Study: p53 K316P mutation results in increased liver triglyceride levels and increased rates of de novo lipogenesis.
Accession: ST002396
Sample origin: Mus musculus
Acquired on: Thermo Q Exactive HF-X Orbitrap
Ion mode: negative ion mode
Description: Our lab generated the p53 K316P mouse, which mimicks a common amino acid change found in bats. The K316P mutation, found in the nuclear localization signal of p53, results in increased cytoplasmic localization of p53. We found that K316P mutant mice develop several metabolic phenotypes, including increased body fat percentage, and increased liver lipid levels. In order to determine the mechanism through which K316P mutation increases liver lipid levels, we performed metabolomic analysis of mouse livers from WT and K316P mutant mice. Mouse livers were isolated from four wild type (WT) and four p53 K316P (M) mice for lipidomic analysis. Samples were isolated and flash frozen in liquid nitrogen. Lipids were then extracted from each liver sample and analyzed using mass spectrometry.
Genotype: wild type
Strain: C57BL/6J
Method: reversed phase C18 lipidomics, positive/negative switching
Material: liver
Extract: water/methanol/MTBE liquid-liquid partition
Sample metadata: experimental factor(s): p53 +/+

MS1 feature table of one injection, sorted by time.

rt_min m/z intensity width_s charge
12.96 765.528 2.5e5 19 -
12.98 1441.918 1.6e6 7 1
12.98 988.777 1.1e6 8 1
12.98 1091.754 1.9e5 15 -
13.00 1483.903 7.5e5 10 1
13.00 1525.890 6.2e5 8 1
13.00 1552.906 4.9e5 14 1
13.00 1544.869 4.2e5 8 1
13.00 1011.767 3.8e5 5 -
13.00 1593.881 2.6e5 10 -
13.00 286.993 2.2e5 22 -
13.00 699.498 1.8e5 8 -
13.00 259.018 1.8e5 41 -
13.00 389.005 1.5e5 21 -
13.00 887.562 1.5e5 8 -
13.00 314.987 1.5e5 23 -
13.00 501.037 1.2e5 11 -
13.00 413.005 1.0e5 10 -
13.02 1603.911 8.3e5 11 1
13.02 863.519 5.2e5 14 -
13.02 1671.902 4.3e5 10 1
13.02 722.473 4.2e5 10 2
13.02 441.016 4.0e5 48 -
13.02 1612.857 2.7e5 7 -
13.02 1559.922 2.6e5 11 1
13.02 1619.885 2.3e5 14 1
13.02 1530.909 2.3e5 12 -
13.02 1451.963 1.6e5 8 -
13.02 418.995 1.5e5 8 -
13.02 415.002 1.3e5 10 -
13.02 581.528 1.2e5 12 -
13.02 382.995 1.2e5 11 -
13.02 393.017 1.2e5 7 -
13.02 597.057 1.1e5 10 -
13.05 1533.923 6.1e5 7 1
13.05 747.481 5.3e5 8 2
13.05 1575.906 4.5e5 5 1
13.05 1102.792 3.5e5 19 1
13.05 1662.872 3.1e5 10 1
13.05 532.215 2.6e5 14 -
13.05 725.644 2.0e5 10 -
13.05 1591.891 1.9e5 5 -
13.05 231.932 1.8e5 15 -
13.05 1661.874 1.7e5 8 -
13.05 421.011 1.7e5 11 -
13.05 471.008 1.5e5 11 -
13.05 379.001 1.5e5 14 -
13.05 302.987 1.5e5 22 -
13.05 420.992 1.5e5 22 -
13.05 488.999 1.2e5 11 -
13.07 1585.938 1.3e6 8 1
13.07 651.651 9.3e5 5 -
13.07 686.627 8.3e5 4 -
13.07 1653.928 6.0e5 7 1
13.07 1602.920 4.2e5 5 -
13.07 766.696 3.0e5 5 -
13.07 756.667 2.7e5 8 -
13.07 791.545 2.1e5 10 -
13.07 1200.833 2.0e5 15 -
13.07 1601.909 2.0e5 7 -
13.07 720.690 1.9e5 5 -
13.07 1645.894 1.6e5 12 -
13.07 1643.892 1.4e5 5 -
13.07 494.106 1.1e5 7 -
13.07 492.992 1.1e5 15 -
13.09 694.674 5.6e5 5 1
13.09 1594.884 4.6e5 10 1
13.09 740.681 4.0e5 5 -
13.09 1407.935 3.9e5 7 -
13.09 298.994 2.1e5 20 -
13.09 401.004 1.6e5 8 -
13.09 469.011 1.5e5 12 -
13.09 475.002 1.4e5 10 -
13.09 806.500 1.2e5 8 -
13.09 449.005 1.2e5 11 -
13.12 1455.932 7.3e5 5 1
13.12 863.542 4.5e5 14 -
13.12 1543.964 4.3e5 5 -
13.12 294.183 2.6e5 23 -
13.12 845.077 1.9e5 12 -
13.12 313.048 1.6e5 11 -
13.12 408.992 1.5e5 14 -
13.12 452.037 1.5e5 34 -
13.12 513.018 1.3e5 7 -
13.14 662.647 1.0e6 11 -
13.14 698.625 6.5e5 11 1
13.14 1032.803 4.8e5 8 -
13.14 1577.911 4.7e5 11 1
13.14 1588.953 3.9e5 7 -
13.14 649.046 3.7e5 45 -
13.14 831.598 3.1e5 8 -
13.14 1621.893 2.1e5 11 -
13.14 481.011 1.4e5 7 -
13.16 1561.939 1.3e6 5 -
13.16 1563.946 7.6e5 5 -
13.16 1630.928 7.3e5 4 -
13.16 918.719 6.2e5 5 -
13.16 1509.920 5.9e5 4 1
13.16 1551.907 5.6e5 5 -
13.16 1629.926 4.5e5 5 -
13.16 1570.884 4.5e5 7 -
13.16 540.090 3.4e5 45 -
13.16 1647.906 2.4e5 7 -
13.18 1417.919 1.1e6 5 -
13.18 1369.917 6.9e5 5 -
13.25 1543.892 8.7e5 9 -
13.25 710.472 8.5e5 7 -
13.27 1546.886 1.5e6 12 1
13.27 542.089 3.8e5 24 -
13.34 1553.912 5.7e5 10 -
13.36 1563.957 1.1e6 11 1
13.36 309.175 1.1e6 35 -
13.36 1519.959 9.8e5 8 1
13.36 1554.915 9.7e5 8 -
13.36 1605.921 7.9e5 8 -
13.36 1546.982 4.4e5 4 -
13.36 850.563 4.3e5 8 -
13.36 1614.865 3.3e5 5 -
13.36 1631.934 3.2e5 5 -
13.39 1409.953 1.2e6 7 1
13.39 810.531 7.6e5 45 -
13.39 1527.907 7.4e5 10 1
13.39 1799.119 7.0e5 7 1
13.39 1512.936 6.6e5 10 -
13.39 1493.946 6.0e5 8 -
13.39 397.227 5.9e5 26 -
13.39 738.700 5.9e5 7 -
13.39 742.540 5.1e5 8 -
13.39 381.232 2.5e5 7 -
13.41 1457.949 7.9e5 5 1
13.41 1184.831 4.5e5 12 -
13.41 1167.727 4.0e5 10 1
13.41 231.932 3.9e5 10 -
13.41 859.694 3.9e5 9 -
13.41 1483.962 3.6e5 5 -
13.41 1432.934 3.2e5 5 -
13.41 764.523 2.1e5 7 -
13.43 1187.852 5.6e5 8 2
13.43 827.565 2.3e5 5 -
13.46 1521.977 1.3e6 10 1
13.46 1527.016 7.1e5 7 -
13.46 749.495 5.3e5 5 -
13.46 790.542 4.3e5 10 -
13.46 1200.853 3.2e5 5 -
13.46 341.109 3.1e5 7 -
13.48 1419.930 1.1e6 11 1
13.48 711.479 8.4e5 8 2
13.48 1531.919 6.4e5 23 -
13.48 629.041 2.7e5 8 -
13.50 218.713 7.7e5 12 -
13.50 1607.936 6.7e5 16 1
13.50 1517.955 4.9e5 12 -
13.50 722.705 4.6e5 8 -
13.52 1549.903 9.4e5 12 -
13.52 862.686 5.9e5 5 -
13.52 1533.930 5.8e5 11 1
13.52 312.919 3.8e5 12 -
13.54 1371.932 5.1e5 8 1
13.54 863.525 4.9e5 19 -
13.54 1546.901 4.1e5 10 -
13.54 441.253 3.2e5 16 -
13.57 1188.859 4.6e5 15 -
13.57 321.211 3.4e5 22 -
13.59 541.086 1.3e6 366 -
13.59 1529.919 9.3e5 15 -
13.59 1550.903 5.3e5 9 -
13.59 650.052 5.1e5 33 -
13.59 540.089 4.4e5 100 -
13.59 1574.912 4.0e5 7 1
13.59 862.587 3.7e5 15 -
13.61 1513.945 1.3e6 13 1
13.61 1175.852 3.4e5 19 -
13.64 1523.990 1.3e6 8 1
13.64 1555.924 7.6e5 22 1
13.64 1581.934 3.1e5 5 -
13.64 1201.364 3.0e5 9 -
13.66 1527.014 5.4e5 5 -
13.66 1537.935 4.7e5 7 1
13.66 804.576 2.8e5 9 -
13.66 1521.976 2.4e5 11 -
13.66 519.027 1.6e5 7 -
13.68 1411.966 7.6e5 8 1
13.68 1485.987 4.9e5 5 1
13.68 750.504 4.4e5 9 2
13.68 1459.965 4.0e5 9 1
13.68 736.990 2.7e5 7 -
13.68 266.987 2.1e5 31 -
13.68 377.086 2.0e5 24 -
13.68 1151.349 1.8e5 9 -
13.68 380.997 1.7e5 31 -
13.68 673.483 1.5e5 61 -
13.70 723.982 1.2e6 12 -
13.70 731.998 5.8e5 5 -
13.70 1167.727 2.9e5 9 -
13.70 763.513 2.8e5 27 -
13.70 736.720 2.6e5 5 -
13.70 235.926 1.9e5 9 -
13.70 419.033 1.3e5 7 -
13.70 440.999 1.2e5 7 -
13.70 353.004 1.2e5 13 -
